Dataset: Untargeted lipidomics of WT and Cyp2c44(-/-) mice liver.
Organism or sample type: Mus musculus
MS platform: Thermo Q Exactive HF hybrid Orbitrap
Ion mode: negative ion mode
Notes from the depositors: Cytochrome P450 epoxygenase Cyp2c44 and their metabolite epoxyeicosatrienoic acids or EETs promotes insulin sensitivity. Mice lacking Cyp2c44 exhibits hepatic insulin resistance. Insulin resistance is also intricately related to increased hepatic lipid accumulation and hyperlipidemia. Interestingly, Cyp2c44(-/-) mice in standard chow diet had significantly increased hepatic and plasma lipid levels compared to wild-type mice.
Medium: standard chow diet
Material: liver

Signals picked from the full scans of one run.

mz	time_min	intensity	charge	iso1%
469.3170	3.93	1.4e5	-	-
503.2820	3.93	1.3e5	-	-
277.1812	3.93	1.3e5	-	-
395.2804	3.93	1.1e5	-	-
680.3181	3.95	1.1e6	1	33
552.3097	3.95	6.1e5	1	27
602.3026	3.95	5.8e5	1	35
450.2631	3.95	3.8e5	1	23
373.2024	3.95	2.8e5	1	25
878.5567	3.95	2.7e5	1	57
335.2235	3.95	2.3e5	1	28
221.1548	3.95	2.0e5	-	-
726.3104	3.95	1.9e5	1	44
1247.6517	3.95	1.3e5	-	-
696.2925	3.95	1.3e5	-	-
354.2737	3.95	1.2e5	-	-
483.3334	3.97	2.4e5	1	24
910.5612	3.97	2.1e5	1	50
539.3589	3.97	1.4e5	-	-
555.3538	3.97	1.1e5	-	-
500.2790	3.99	1.7e5	-	-
629.3206	3.99	1.5e5	1	33
481.3172	3.99	1.3e5	-	-
410.2375	4.01	1.3e6	1	28
571.3851	4.01	1.4e5	-	-
621.3042	4.03	3.2e5	1	30
442.3168	4.03	2.3e5	1	25
427.3067	4.05	2.8e5	1	30
911.5234	4.05	2.6e5	-	-
582.2842	4.05	2.4e5	-	-
638.2619	4.05	1.8e5	-	-
455.3023	4.05	1.3e5	-	-
411.2757	4.05	1.2e5	-	-
592.2657	4.07	1.0e6	1	31
353.2703	4.07	5.4e5	-	-
1071.5448	4.07	2.4e5	1	66
321.2439	4.07	1.7e5	-	-
267.1966	4.09	6.6e5	1	15
524.4952	4.09	6.4e5	1	31
524.0494	4.09	5.8e5	1	31
1574.8492	4.09	5.3e5	1	91
624.2019	4.09	3.4e5	1	46
249.1496	4.09	3.0e5	-	-
522.2990	4.09	2.1e5	-	-
315.1973	4.09	1.6e5	-	-
253.2174	4.09	1.2e5	-	-
608.2391	4.09	1.1e5	-	-
521.3017	4.11	3.8e5	-	-
1017.5950	4.11	2.6e5	1	62
513.3431	4.11	2.0e5	-	-
371.2807	4.11	2.0e5	-	-
404.3017	4.11	1.9e5	-	-
397.2263	4.11	1.2e5	-	-
1091.6111	4.14	1.1e6	1	56
293.2126	4.14	6.2e5	-	-
552.3097	4.14	5.7e5	1	29
397.2961	4.14	5.0e5	1	26
528.3097	4.14	3.8e5	-	-
589.2897	4.14	1.6e5	-	-
499.3287	4.14	1.4e5	-	-
569.3692	4.14	1.2e5	-	-
1155.6638	4.16	1.2e6	1	64
1131.6638	4.16	1.2e6	1	63
656.3181	4.16	6.2e5	1	36
578.3020	4.16	4.0e5	1	33
325.1848	4.16	3.8e5	1	22
584.7991	4.16	2.8e5	-	-
591.8935	4.16	2.8e5	-	-
538.2948	4.16	2.3e5	-	-
457.3178	4.16	1.9e5	-	-
361.2392	4.16	1.8e5	-	-
485.3488	4.16	1.4e5	-	-
612.6054	4.16	1.2e5	-	-
608.5831	4.16	1.2e5	-	-
387.2179	4.16	1.1e5	-	-
436.2530	4.18	8.1e5	1	31
327.2546	4.18	4.4e5	1	22
680.3181	4.18	3.6e5	1	35
1179.6639	4.18	3.4e5	-	-
439.3067	4.18	2.8e5	1	32
602.3021	4.18	2.2e5	1	36
465.3225	4.18	1.5e5	-	-
381.2651	4.18	1.3e5	-	-
612.0410	4.18	1.2e5	-	-
507.2729	4.20	4.0e5	1	28
365.2700	4.22	8.3e5	1	24
1107.6635	4.22	5.3e5	1	66
557.3699	4.22	1.3e5	-	-
632.3177	4.24	8.5e5	1	34
504.3101	4.24	7.7e5	1	29
554.3019	4.24	5.7e5	1	31
561.0147	4.24	4.5e5	-	-
567.6764	4.24	4.2e5	-	-
298.2474	4.24	3.0e5	-	-
969.5953	4.24	2.6e5	-	-
862.5602	4.24	1.5e5	-	-
565.0810	4.24	1.4e5	-	-
648.2934	4.24	1.2e5	-	-
231.1240	4.24	1.2e5	-	-
678.3097	4.26	1.2e5	1	50
